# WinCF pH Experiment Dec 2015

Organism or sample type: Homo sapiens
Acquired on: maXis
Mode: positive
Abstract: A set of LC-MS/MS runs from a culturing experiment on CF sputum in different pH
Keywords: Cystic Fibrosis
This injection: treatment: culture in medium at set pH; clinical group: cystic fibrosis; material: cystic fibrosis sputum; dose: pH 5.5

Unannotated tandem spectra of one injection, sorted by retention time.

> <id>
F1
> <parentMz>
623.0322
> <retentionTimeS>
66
peak_mz	norm. int.
106.036	0.261
134.024	0.241
145.051	0.277
161.089	0.251
186.959	0.226
226.103	0.206
274.107	0.241
282.136	0.251
315.162	0.337
321.208	0.297
354.777	0.256
365.031	0.196
398.854	0.357
432.148	0.226
455.083	0.317
455.987	0.236
475.993	0.246
477.994	0.271
479.968	0.191
495.111	0.256
502.094	0.211
540.011	0.543
551.228	0.206
558.010	0.422
559.035	0.221
598.836	0.241
602.285	0.251
623.027	1.000

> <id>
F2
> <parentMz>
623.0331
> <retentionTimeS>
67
peak_mz	norm. int.
169.093	0.341
175.101	0.238
232.096	0.351
248.983	0.222
344.183	0.216
391.969	0.276
396.935	0.265
411.963	0.259
428.964	0.216
439.819	0.227
442.216	0.395
451.786	0.216
455.979	0.276
456.862	0.265
466.993	0.303
471.212	0.259
475.990	0.281
477.980	0.232
488.851	0.205
490.769	0.281
496.001	0.378
511.829	0.205
525.269	0.378
526.258	0.335
527.061	0.232
540.014	0.946
560.151	0.276
623.029	1.000

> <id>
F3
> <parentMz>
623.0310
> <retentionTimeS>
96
peak_mz	norm. int.
188.067	0.314
193.014	0.281
204.080	0.255
217.112	0.294
233.148	0.353
233.902	0.340
296.865	0.255
301.007	0.268
351.974	0.274
355.058	0.268
409.062	0.255
416.965	0.255
428.918	0.425
439.998	0.261
455.219	0.255
475.983	0.327
477.984	0.307
504.435	0.444
532.285	0.294
534.305	0.327
540.011	0.470
541.012	0.314
557.960	0.307
558.001	0.307
558.020	0.268
563.392	0.327
602.304	0.248
623.031	1.000

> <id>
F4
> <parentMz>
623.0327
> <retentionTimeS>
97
peak_mz	norm. int.
164.918	0.294
171.068	0.413
173.121	0.341
183.146	0.397
204.092	0.476
205.098	0.421
255.109	0.310
292.137	0.310
336.109	0.326
366.906	0.460
367.131	0.389
393.962	0.373
415.991	0.310
417.046	0.349
434.984	0.286
437.034	0.413
447.137	0.381
447.339	0.437
463.386	0.563
509.821	0.302
529.423	0.484
540.012	1.000
541.008	0.333
558.031	0.421
559.015	0.500
573.035	0.349
585.080	0.540
623.025	1.000

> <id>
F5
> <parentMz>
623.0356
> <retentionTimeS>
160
peak_mz	norm. int.
204.970	0.869
207.076	0.770
298.859	0.951
300.838	0.869
305.942	0.853
335.177	1.000
341.180	0.918
341.238	0.721
358.859	0.770
366.179	0.705
366.841	0.770
382.171	1.000
383.190	0.557
386.110	0.606
391.134	0.705
393.990	0.770
397.185	0.770
398.815	0.606
403.182	0.918
466.815	0.951
478.003	0.853
481.315	0.754
511.047	0.656
539.141	0.770
540.010	0.918
540.998	0.770
542.220	0.737
558.020	0.606

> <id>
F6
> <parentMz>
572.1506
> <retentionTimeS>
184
peak_mz	norm. int.
127.088	0.101
129.103	0.142
136.068	0.088
138.058	0.098
144.070	0.085
152.056	1.000
153.055	0.159
157.097	0.104
168.068	0.112
168.995	0.094
187.106	0.091
203.110	0.101
207.076	0.085
225.102	0.113
228.164	0.112
230.111	0.095
231.111	0.089
245.112	0.101
246.171	0.085
275.141	0.097
285.122	0.109
321.026	0.086
383.159	0.094
416.165	0.112
435.237	0.086
477.684	0.089
498.097	0.089
535.032	0.086

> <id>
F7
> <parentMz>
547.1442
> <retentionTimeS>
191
peak_mz	norm. int.
117.072	0.136
125.110	0.175
126.052	0.211
127.051	0.172
127.083	0.138
181.059	0.145
199.180	0.141
216.121	0.150
225.085	1.000
227.105	0.143
229.153	0.129
237.141	0.145
242.117	0.127
261.116	0.134
270.145	0.134
285.193	0.129
294.121	0.145
298.113	0.154
302.668	0.138
327.999	0.141
355.736	0.177
363.676	0.172
371.198	0.147
389.139	0.141
404.072	0.168
430.381	0.163
462.257	0.134
507.260	0.150

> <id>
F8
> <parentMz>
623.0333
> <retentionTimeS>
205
peak_mz	norm. int.
127.049	0.277
147.113	0.224
169.101	0.447
171.063	0.259
189.048	0.294
213.159	0.371
214.083	0.371
233.139	0.388
239.099	0.294
261.161	0.371
286.141	0.253
287.140	0.265
297.167	0.347
307.990	0.324
353.962	0.330
371.107	0.335
382.288	0.306
391.142	0.359
409.167	0.330
486.015	0.259
492.986	0.324
507.046	0.271
509.103	0.241
563.902	0.253
564.176	0.324
568.907	0.224
574.726	0.441
623.029	1.000

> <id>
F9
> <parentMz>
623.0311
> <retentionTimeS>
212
peak_mz	norm. int.
207.070	0.256
231.101	0.238
274.874	0.244
275.168	0.341
298.010	0.262
313.196	0.226
331.218	0.293
334.867	0.329
352.863	0.311
355.009	0.256
362.135	0.408
373.965	0.262
390.018	0.287
413.970	0.238
416.080	0.305
421.136	0.372
425.221	0.238
432.863	0.335
435.000	0.268
448.121	0.329
478.002	0.256
521.884	0.238
540.012	0.853
540.051	0.311
540.975	0.305
558.007	0.256
620.268	0.244
623.030	1.000

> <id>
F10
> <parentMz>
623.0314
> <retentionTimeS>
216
peak_mz	norm. int.
174.074	0.291
214.129	0.253
265.108	0.209
283.065	0.236
300.831	0.214
329.956	0.231
339.254	0.220
383.225	0.302
389.289	0.341
393.382	0.258
395.926	0.209
413.109	0.231
432.772	0.275
454.888	0.351
455.218	0.286
475.978	0.308
477.998	0.302
481.175	0.231
486.883	0.209
497.201	0.203
512.251	0.247
539.958	0.220
540.029	0.214
540.869	0.258
573.197	0.346
579.257	0.417
621.377	0.258
623.029	1.000

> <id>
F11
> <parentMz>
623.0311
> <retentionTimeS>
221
peak_mz	norm. int.
134.024	0.522
152.057	0.409
159.076	0.426
192.071	0.487
204.091	0.478
226.114	0.391
245.130	0.391
246.105	0.496
270.966	0.548
284.156	0.426
301.069	0.426
303.138	0.583
339.221	0.496
353.213	0.418
413.270	0.522
429.861	0.383
443.235	0.435
458.103	0.504
468.307	0.435
477.986	0.530
487.163	0.418
505.314	0.513
539.986	0.600
540.993	0.409
558.019	0.504
559.007	0.444
562.811	0.513
623.031	1.000

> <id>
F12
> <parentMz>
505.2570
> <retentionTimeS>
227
peak_mz	norm. int.
103.059	0.122
110.075	0.120
116.071	0.248
127.083	0.143
129.101	0.161
147.112	0.132
150.071	0.108
152.056	0.128
155.082	0.172
171.080	0.111
173.087	0.137
195.087	0.371
245.118	0.135
263.137	0.131
268.129	0.193
268.162	0.125
279.135	0.201
286.138	1.000
294.152	0.114
351.186	0.184
365.189	0.433
383.190	0.296
384.192	0.249
410.238	0.109
413.226	0.112
436.216	0.128
438.240	0.117
440.210	0.111

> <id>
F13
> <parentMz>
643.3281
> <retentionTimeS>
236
peak_mz	norm. int.
99.058	0.111
116.093	0.148
124.038	0.105
154.089	0.108
199.107	0.094
227.097	0.130
229.152	1.000
230.158	0.262
231.157	0.102
245.073	0.184
269.159	0.108
281.129	0.107
284.163	0.214
286.136	0.413
296.122	0.110
297.170	0.099
303.031	0.110
315.120	0.097
328.129	0.121
354.173	0.102
358.191	0.111
387.185	0.325
397.173	0.100
414.334	0.099
415.185	0.192
417.188	0.154
470.926	0.111
531.171	0.113

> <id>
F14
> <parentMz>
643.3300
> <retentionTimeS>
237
peak_mz	norm. int.
116.070	0.045
171.112	0.041
173.058	0.062
173.098	0.049
173.126	0.063
197.101	0.049
198.124	0.053
229.153	1.000
230.156	0.142
231.159	0.043
244.135	0.083
245.074	0.082
284.085	0.047
286.104	0.045
286.138	0.160
302.095	0.117
303.095	0.047
337.685	0.048
353.146	0.041
358.196	0.095
369.179	0.042
381.130	0.063
387.182	0.166
414.168	0.044
415.183	0.197
486.253	0.042
605.318	0.043
643.330	0.085

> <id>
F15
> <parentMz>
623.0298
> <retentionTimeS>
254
peak_mz	norm. int.
110.071	0.500
129.104	0.519
132.065	0.673
138.123	0.519
208.113	0.577
209.092	0.557
213.089	0.615
215.138	0.519
217.095	0.519
230.120	0.509
244.169	0.692
277.117	0.557
321.115	0.509
333.142	0.529
363.862	0.557
366.944	0.529
393.173	0.509
398.680	0.653
406.177	0.702
417.196	0.644
423.068	0.519
444.149	0.625
475.142	0.557
476.000	0.586
485.274	0.509
540.007	1.000
619.312	0.653
623.035	0.750

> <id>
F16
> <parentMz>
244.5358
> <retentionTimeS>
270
peak_mz	norm. int.
109.064	0.592
116.060	0.584
119.918	0.936
127.112	0.616
149.984	0.536
153.008	0.472
153.106	0.616
157.134	0.584
158.989	0.488
159.071	0.728
163.111	0.600
167.996	0.608
169.983	0.464
172.084	1.000
174.128	0.712
176.998	0.592
184.044	0.761
186.006	0.488
197.006	0.472
197.093	0.832
200.082	0.552
204.922	0.552
216.073	0.648
219.100	0.496
224.022	0.969
225.147	0.488
233.030	0.544
234.039	0.544

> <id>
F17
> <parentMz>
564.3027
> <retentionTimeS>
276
peak_mz	norm. int.
110.073	0.140
119.913	0.140
120.079	1.000
143.116	0.396
171.123	0.143
172.115	0.152
187.137	0.140
217.097	0.140
218.095	0.179
235.103	0.219
245.181	0.213
254.182	0.163
258.144	0.378
259.143	0.278
263.099	0.625
286.139	0.701
292.123	0.140
302.208	0.143
320.121	0.694
321.124	0.278
360.178	0.143
361.659	0.192
371.221	0.188
372.667	0.149
387.199	0.434
405.213	0.629
406.211	0.256
419.180	0.154

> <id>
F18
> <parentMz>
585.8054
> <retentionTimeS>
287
peak_mz	norm. int.
102.058	0.148
136.069	0.165
147.074	0.146
159.116	0.191
168.068	0.184
187.103	0.141
199.177	0.215
203.103	0.416
211.141	0.141
215.131	0.141
219.079	0.167
229.159	0.165
233.160	0.251
263.144	0.151
278.120	0.158
297.208	0.179
300.154	1.000
301.156	0.328
356.217	0.144
399.140	0.160
408.184	0.172
430.225	0.146
469.353	0.191
473.116	0.146
476.291	0.148
478.802	0.177
485.261	0.148
510.984	0.146

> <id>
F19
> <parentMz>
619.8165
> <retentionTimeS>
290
peak_mz	norm. int.
104.055	0.526
113.019	0.483
116.072	0.491
129.101	0.535
159.071	0.483
182.076	0.509
214.112	0.569
216.138	0.466
218.080	0.526
219.149	1.000
229.123	0.526
229.162	0.552
247.151	0.604
261.106	0.526
266.022	0.578
274.192	0.552
287.133	0.526
362.172	0.845
363.203	0.595
368.973	0.543
371.191	0.655
372.195	0.535
383.895	0.517
484.955	0.569
485.248	0.474
519.254	0.578
569.785	0.569
592.189	0.500

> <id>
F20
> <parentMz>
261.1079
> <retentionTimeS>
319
peak_mz	norm. int.
105.072	0.175
106.073	0.140
112.122	0.124
126.014	0.156
136.917	0.112
138.064	0.138
143.996	0.247
144.043	0.224
146.070	0.117
154.069	0.121
159.066	1.000
161.078	0.110
162.003	0.121
162.054	0.172
175.067	0.135
176.068	0.158
178.060	0.124
179.053	0.142
186.087	0.392
187.097	0.105
188.091	0.126
190.079	0.121
191.085	0.130
193.089	0.124
207.053	0.140
213.121	0.158
219.024	0.098
255.036	0.151

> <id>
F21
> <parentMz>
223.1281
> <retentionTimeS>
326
peak_mz	norm. int.
90.976	0.088
100.940	0.154
113.997	0.134
129.040	0.062
133.059	0.107
140.081	0.079
149.021	0.107
149.096	0.070
153.039	0.077
162.107	0.085
164.112	0.116
168.042	0.123
177.040	0.103
179.058	1.000
180.060	0.309
181.227	0.077
187.021	0.066
190.995	0.074
197.069	0.086
207.054	0.206
208.960	0.044

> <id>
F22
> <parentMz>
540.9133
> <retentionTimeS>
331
peak_mz	norm. int.
153.000	0.173
200.953	0.107
202.950	0.109
210.067	0.169
274.025	0.061
352.946	1.000
353.951	0.195
354.944	0.901
355.947	0.175
356.945	0.056
379.032	0.599
380.033	0.128
381.028	0.588
382.034	0.127
444.926	0.044
446.923	0.043
538.913	0.244
540.913	0.435

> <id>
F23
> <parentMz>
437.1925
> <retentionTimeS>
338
peak_mz	norm. int.
104.108	0.077
118.918	0.075
120.092	0.075
124.043	0.080
192.998	0.077
203.099	0.092
207.047	0.078
209.086	0.083
213.092	0.095
216.056	0.084
245.146	0.086
250.190	0.141
262.222	0.083
264.261	0.087
271.038	0.129
273.107	0.081
277.183	0.078
281.185	0.087
290.102	0.087
303.122	0.084
303.212	0.086
338.197	0.080
339.006	0.077
392.271	0.107
393.209	0.081
433.691	0.083
435.299	0.089
437.195	1.000

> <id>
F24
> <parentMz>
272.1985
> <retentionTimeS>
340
peak_mz	norm. int.
73.021	0.082
114.952	0.087
117.076	0.081
124.096	0.096
131.063	0.085
142.078	0.102
142.116	0.081
145.061	0.106
148.088	0.094
148.992	0.085
150.125	0.094
157.077	0.087
158.060	0.087
159.067	1.000
160.073	0.113
168.081	0.168
172.075	0.278
172.125	0.093
173.080	0.096
184.076	0.412
185.081	0.395
187.100	0.130
197.023	0.097
211.102	0.082
216.135	0.112
230.132	0.090
270.184	0.245
272.198	0.694

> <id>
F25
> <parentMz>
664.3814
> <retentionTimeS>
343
peak_mz	norm. int.
158.097	0.071
159.091	0.078
185.166	0.074
210.217	0.094
218.074	0.070
236.111	0.108
248.130	0.079
250.179	0.079
302.250	0.068
309.009	0.084
339.291	0.074
349.190	0.070
381.313	0.089
383.108	0.074
383.287	0.079
384.374	0.103
388.023	0.119
396.883	0.070
433.973	0.071
437.193	1.000
437.253	0.087
438.198	0.177
439.195	0.124
445.016	0.071
457.150	0.079
524.854	0.078
531.185	0.078
599.857	0.076

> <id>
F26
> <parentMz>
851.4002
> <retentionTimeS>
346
peak_mz	norm. int.
124.999	0.093
184.073	0.106
201.121	0.099
236.120	0.099
249.253	0.125
434.238	0.117
435.224	0.093
437.192	1.000
438.196	0.178
439.206	0.189
469.905	0.091
489.224	0.110
513.075	0.119
523.780	0.114
542.989	0.116
603.031	0.097
611.251	0.099
612.081	0.102
626.930	0.097
628.349	0.131
645.204	0.112
677.972	0.091
735.177	0.144
766.937	0.099
769.036	0.106
808.006	0.290
810.978	0.091
847.718	0.102

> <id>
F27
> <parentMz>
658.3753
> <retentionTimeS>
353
peak_mz	norm. int.
187.108	0.041
231.182	0.046
242.154	0.189
244.011	0.040
244.168	1.000
244.263	0.140
245.173	0.299
245.258	0.060
437.193	0.059
638.902	0.050

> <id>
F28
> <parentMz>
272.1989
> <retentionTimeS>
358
peak_mz	norm. int.
98.101	0.028
121.102	0.027
125.096	0.023
127.038	0.024
132.063	0.023
144.053	0.024
144.088	0.026
152.880	0.024
158.058	0.040
159.068	0.562
160.073	0.165
161.081	0.024
168.079	0.042
168.992	0.025
171.969	0.032
172.075	0.361
173.081	0.133
174.083	0.040
176.076	0.024
184.075	0.330
185.081	0.227
186.089	0.104
198.091	0.122
228.131	0.025
256.158	0.023
270.185	0.218
272.200	1.000

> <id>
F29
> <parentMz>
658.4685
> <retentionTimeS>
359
peak_mz	norm. int.
111.047	0.130
120.063	0.091
171.133	0.141
173.092	0.090
181.091	0.105
184.073	0.088
243.273	0.112
244.167	0.423
244.216	0.095
244.262	1.000
245.264	0.238
283.105	0.099
319.959	0.130
344.149	0.116
364.056	0.088
371.164	0.105
371.218	0.105
377.159	0.116
381.177	0.099
390.144	0.107
404.936	0.093
409.155	0.099
437.205	0.133
438.194	0.097
440.174	0.114
490.192	0.109
501.284	0.095
515.235	0.095

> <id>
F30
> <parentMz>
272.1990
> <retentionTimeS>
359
peak_mz	norm. int.
115.114	0.040
135.117	0.027
142.063	0.029
144.042	0.032
145.053	0.031
158.059	0.064
159.067	0.672
160.071	0.104
168.083	0.041
172.075	0.325
172.219	0.037
173.082	0.086
174.086	0.041
175.143	0.029
181.083	0.031
184.073	0.214
185.080	0.217
186.089	0.052
198.089	0.044
199.093	0.056
270.183	0.130
272.199	1.000

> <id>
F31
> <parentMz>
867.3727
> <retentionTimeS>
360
peak_mz	norm. int.
184.070	0.131
273.058	0.127
291.183	0.087
293.127	0.127
302.827	0.107
304.254	0.095
406.485	0.095
409.167	0.087
413.049	0.089
417.208	0.087
437.195	0.358
438.204	0.163
441.225	0.101
448.293	0.089
451.194	0.115
452.195	0.103
453.164	1.000
454.168	0.143
455.178	0.117
470.810	0.095
504.408	0.087
527.106	0.093
530.347	0.103
560.099	0.107
654.132	0.095
657.476	0.151
708.246	0.205
731.049	0.097

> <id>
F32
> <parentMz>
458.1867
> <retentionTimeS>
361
peak_mz	norm. int.
136.924	0.059
138.919	0.070
143.016	0.059
179.146	0.051
195.171	0.062
216.048	0.049
243.080	0.049
244.263	0.082
245.273	0.056
247.014	0.053
253.117	0.060
254.988	0.050
290.153	0.052
301.141	0.068
303.219	0.060
317.178	0.053
319.192	0.815
319.372	0.054
320.194	0.227
321.232	0.068
322.238	0.057
330.090	0.056
337.203	1.000
338.209	0.145
339.198	0.051
355.211	0.305
356.213	0.081
456.114	0.066

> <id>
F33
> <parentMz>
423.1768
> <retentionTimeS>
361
peak_mz	norm. int.
94.983	0.148
110.073	0.125
132.079	0.090
142.938	1.000
144.936	0.104
150.030	0.115
160.043	0.113
172.073	0.117
179.096	0.086
183.068	0.109
203.045	0.129
210.070	0.098
211.100	0.133
217.080	0.094
231.079	0.143
245.099	0.096
246.149	0.088
249.162	0.113
263.314	0.160
273.133	0.111
299.150	0.088
313.194	0.092
345.193	0.104
361.296	0.119
376.260	0.098
381.099	0.088
401.172	0.119
421.291	0.092

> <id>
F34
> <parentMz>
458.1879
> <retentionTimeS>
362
peak_mz	norm. int.
95.084	0.041
107.084	0.041
119.086	0.074
126.056	0.042
180.973	0.042
231.134	0.043
232.084	0.053
244.267	0.045
261.090	0.045
303.233	0.045
319.193	0.505
321.233	0.078
337.204	1.000
338.206	0.254
343.257	0.041
355.214	0.161
363.968	0.042

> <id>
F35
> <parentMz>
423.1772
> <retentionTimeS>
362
peak_mz	norm. int.
112.093	0.123
133.061	0.094
134.104	0.090
135.043	0.087
142.938	1.000
143.121	0.090
144.929	0.089
154.161	0.089
157.990	0.077
184.129	0.131
190.139	0.102
220.164	0.099
222.153	0.089
225.057	0.090
240.129	0.078
245.074	0.094
264.267	0.080
265.270	0.119
278.963	0.077
286.201	0.092
297.061	0.104
310.917	0.099
319.127	0.073
322.288	0.087
361.281	0.073
403.209	0.073
407.175	0.072
421.291	0.138

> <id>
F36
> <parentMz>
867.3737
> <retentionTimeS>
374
peak_mz	norm. int.
164.923	0.040
199.177	0.047
304.990	0.042
437.191	0.194
437.238	0.046
438.194	0.058
453.167	1.000
454.170	0.365
455.166	0.183

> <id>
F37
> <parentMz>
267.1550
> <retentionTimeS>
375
peak_mz	norm. int.
105.074	0.057
107.086	0.067
117.061	0.056
130.067	0.068
133.067	0.062
134.946	0.056
135.080	0.126
138.039	0.061
145.054	0.097
149.033	0.061
159.066	1.000
160.075	0.104
168.080	0.104
172.074	0.300
173.079	0.133
180.065	0.060
183.064	0.128
184.074	0.948
185.083	0.413
186.090	0.214
196.074	0.132
197.080	0.120
198.089	0.216
210.092	0.247
211.096	0.076
212.103	0.101
224.104	0.060
226.129	0.059

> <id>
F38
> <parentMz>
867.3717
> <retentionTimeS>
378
peak_mz	norm. int.
453.167	1.000
454.168	0.323
455.168	0.119

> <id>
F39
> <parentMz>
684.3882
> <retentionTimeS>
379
peak_mz	norm. int.
126.050	0.053
184.075	0.089
185.010	0.056
191.069	0.057
200.174	0.058
268.170	0.085
269.195	0.067
270.142	0.059
270.183	1.000
271.189	0.211
271.329	0.069
272.199	0.361
272.240	0.061
272.291	0.196
272.322	0.063
273.203	0.115
273.298	0.060
274.208	0.058
287.073	0.059
302.302	0.073
319.212	0.055
330.672	0.056
357.151	0.055
367.294	0.054
391.142	0.076
437.193	0.113
439.206	0.056
545.339	0.057

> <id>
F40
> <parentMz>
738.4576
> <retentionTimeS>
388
peak_mz	norm. int.
130.088	0.062
158.097	0.065
184.072	0.304
185.076	0.099
186.077	0.101
217.095	0.054
277.153	0.072
283.072	0.052
284.884	0.050
297.962	0.050
304.012	0.065
321.234	0.051
324.251	0.074
325.322	0.062
326.876	0.050
374.981	0.052
424.131	0.054
432.198	0.051
437.193	1.000
438.194	0.397
439.203	0.095
453.167	0.070
455.191	0.051
503.319	0.056
511.154	0.056
565.073	0.051
604.584	0.052
735.577	0.058

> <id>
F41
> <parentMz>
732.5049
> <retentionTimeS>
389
peak_mz	norm. int.
121.100	0.071
135.121	0.065
173.089	0.064
175.048	0.070
184.072	1.000
185.071	0.143
196.136	0.064
295.319	0.068
300.289	0.068
301.293	0.069
306.289	0.092
318.299	0.522
319.299	0.120
321.242	0.073
324.290	0.073
337.099	0.073
339.284	0.070
349.227	0.067
380.164	0.065
385.154	0.071
409.802	0.071
419.176	0.064
421.194	0.085
437.192	0.232
438.206	0.104
463.060	0.107
527.293	0.064
695.354	0.065

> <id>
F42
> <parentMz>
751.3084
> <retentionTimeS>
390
peak_mz	norm. int.
130.101	0.044
143.106	0.044
168.065	0.078
171.130	0.084
184.072	0.116
184.099	0.041
189.145	0.042
201.120	0.047
245.142	0.043
335.216	0.057
337.064	0.041
337.104	1.000
338.112	0.125
338.222	0.046
339.104	0.047
436.522	0.063
437.192	0.779
438.200	0.195
439.201	0.055
505.153	0.041
546.300	0.046
578.530	0.046

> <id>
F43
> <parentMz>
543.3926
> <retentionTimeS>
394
peak_mz	norm. int.
104.107	0.080
111.045	0.059
124.998	0.044
133.065	0.053
140.144	0.052
146.985	0.076
184.071	0.390
184.874	0.051
187.149	0.044
207.994	0.053
226.246	0.046
229.146	0.054
266.281	0.044
267.154	0.044
270.182	0.321
271.186	0.100
272.149	0.052
272.199	1.000
272.298	0.056
273.201	0.143
274.199	0.049
281.115	0.045
329.978	0.059
337.272	0.065
358.975	0.064
365.137	0.050
451.519	0.047
540.147	0.045

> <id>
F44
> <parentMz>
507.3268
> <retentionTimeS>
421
peak_mz	norm. int.
95.086	0.134
104.108	0.480
107.087	0.141
111.075	0.126
112.086	0.147
123.081	0.124
135.116	0.503
137.137	0.132
149.135	0.151
153.126	0.752
171.135	0.388
184.072	0.696
210.075	0.184
211.083	0.132
227.048	0.149
242.133	0.141
294.242	0.138
310.920	0.128
322.277	0.126
323.345	0.138
335.315	0.126
365.134	0.143
365.298	0.304
376.202	0.128
446.272	0.212
462.329	0.126
492.312	0.141
507.328	1.000

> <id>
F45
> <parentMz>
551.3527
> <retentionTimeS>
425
peak_mz	norm. int.
93.071	0.178
104.104	0.199
134.090	0.140
156.069	0.159
181.013	0.143
184.071	0.346
186.075	0.159
235.159	0.161
242.282	0.164
276.115	0.234
281.172	0.140
282.179	0.145
295.230	0.140
308.206	0.189
316.133	0.196
319.308	0.140
322.213	0.156
331.210	0.227
345.234	0.215
355.208	0.257
379.169	0.180
386.477	0.152
388.712	0.145
390.784	0.150
461.248	0.182
494.244	0.143
507.086	0.145
551.353	1.000

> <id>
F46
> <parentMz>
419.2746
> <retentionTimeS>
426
peak_mz	norm. int.
105.074	0.098
116.072	0.120
118.085	0.166
124.083	0.104
137.046	0.093
141.050	0.093
142.065	0.099
146.985	0.099
149.028	0.109
155.065	0.104
162.943	0.099
165.135	0.098
171.060	0.184
183.146	0.096
184.074	0.170
185.131	0.090
193.072	0.099
217.983	0.099
234.142	0.104
266.735	0.099
292.303	0.093
321.199	0.110
321.235	0.154
322.238	0.096
333.173	0.131
338.210	0.091
369.190	0.104
419.275	1.000

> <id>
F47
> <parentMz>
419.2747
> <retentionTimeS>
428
peak_mz	norm. int.
113.061	0.083
118.085	0.073
122.095	0.086
133.098	0.089
134.046	0.074
135.121	0.078
162.951	0.086
181.027	0.076
184.076	0.143
184.834	0.076
209.089	0.086
217.057	0.073
227.099	0.073
230.992	0.077
247.079	0.082
255.150	0.081
265.272	0.098
267.128	0.083
280.019	0.079
301.207	0.076
309.198	0.074
337.185	0.079
338.204	0.117
339.216	0.162
366.262	0.076
368.385	0.078
374.368	0.081
419.274	1.000

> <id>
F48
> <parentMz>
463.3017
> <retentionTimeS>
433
peak_mz	norm. int.
109.106	0.069
110.061	0.082
119.091	0.099
136.934	0.067
139.097	0.089
156.072	0.069
167.003	0.075
194.988	0.098
199.093	0.129
209.120	0.092
243.065	0.088
243.121	0.078
264.266	0.134
292.296	0.116
293.310	0.068
304.740	0.069
305.243	0.074
310.317	0.079
312.285	0.068
327.293	0.084
345.267	0.072
349.346	0.073
366.346	0.068
389.285	0.074
391.378	0.074
416.307	0.085
421.295	0.080
463.303	1.000

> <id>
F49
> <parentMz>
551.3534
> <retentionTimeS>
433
peak_mz	norm. int.
133.064	0.154
136.073	0.116
173.024	0.179
184.071	0.199
207.995	0.164
211.086	0.120
234.187	0.126
237.163	0.164
238.036	0.130
239.172	0.132
251.160	0.146
265.176	0.128
265.244	0.124
275.171	0.158
277.275	0.172
278.220	0.116
284.240	0.126
300.245	0.136
321.251	0.126
339.207	0.120
367.323	0.203
379.176	0.183
380.203	0.138
398.298	0.134
404.152	0.122
511.120	0.122
536.380	0.132
551.357	1.000

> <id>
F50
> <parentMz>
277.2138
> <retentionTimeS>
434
peak_mz	norm. int.
119.084	0.049
121.028	0.156
149.022	1.000
150.025	0.160
151.062	0.065
181.067	0.043

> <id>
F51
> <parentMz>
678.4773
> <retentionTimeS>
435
peak_mz	norm. int.
133.084	1.000
137.130	0.208
147.066	0.339
149.094	0.194
153.052	0.167
153.127	0.296
163.145	0.159
165.090	0.433
171.139	0.345
175.095	0.278
177.110	0.597
179.143	0.226
184.073	0.851
199.166	0.333
201.075	0.153
240.091	0.175
247.202	0.365
255.157	0.190
265.165	0.226
273.216	0.181
289.215	0.155
291.232	0.506
293.122	0.333
293.174	0.161
335.254	0.373
359.214	0.159
413.016	0.175
536.499	0.208
